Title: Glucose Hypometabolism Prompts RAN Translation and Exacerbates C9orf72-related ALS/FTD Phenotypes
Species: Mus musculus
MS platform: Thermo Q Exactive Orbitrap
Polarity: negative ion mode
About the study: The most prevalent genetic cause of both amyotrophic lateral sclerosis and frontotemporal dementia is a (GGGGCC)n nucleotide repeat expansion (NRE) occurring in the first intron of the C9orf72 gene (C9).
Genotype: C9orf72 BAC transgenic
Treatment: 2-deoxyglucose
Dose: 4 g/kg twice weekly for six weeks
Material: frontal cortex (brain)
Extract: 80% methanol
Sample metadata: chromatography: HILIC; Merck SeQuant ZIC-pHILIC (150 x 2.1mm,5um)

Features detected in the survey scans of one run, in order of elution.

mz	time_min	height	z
525.019	15.02	4.2e4	-
241.086	15.02	4.2e4	-
154.062	15.02	2.7e4	-
292.946	15.02	2.4e4	-
208.934	15.04	1.7e5	-
230.996	15.04	1.2e5	-
235.953	15.04	1.1e5	-
404.131	15.04	8.4e4	-
276.931	15.04	4.2e4	-
320.062	15.04	3.2e4	-
313.931	15.04	2.8e4	-
286.912	15.04	2.2e4	-
319.063	15.06	2.9e5	-
358.054	15.06	2.7e5	1
210.931	15.06	6.8e4	-
154.947	15.06	5.9e4	-
313.185	15.06	3.6e4	-
484.879	15.06	3.6e4	-
209.934	15.06	2.2e4	-
233.978	15.06	2.0e4	-
112.999	15.08	2.5e5	-
227.101	15.08	1.1e5	-
265.057	15.08	4.0e4	-
340.923	15.08	3.1e4	-
92.975	15.08	2.0e4	-
116.035	15.10	2.9e5	-
173.000	15.15	5.9e4	-
189.040	15.15	4.5e4	-
304.061	15.15	4.0e4	-
89.002	15.15	2.4e4	-
111.020	15.17	3.0e5	-
143.046	15.17	2.5e4	-
191.384	15.17	2.4e4	-
85.029	15.19	3.3e5	1
201.025	15.19	1.2e5	-
137.035	15.19	9.8e4	-
153.019	15.19	5.0e4	-
258.921	15.19	3.5e4	-
198.954	15.19	3.3e4	-
191.027	15.21	2.2e5	-
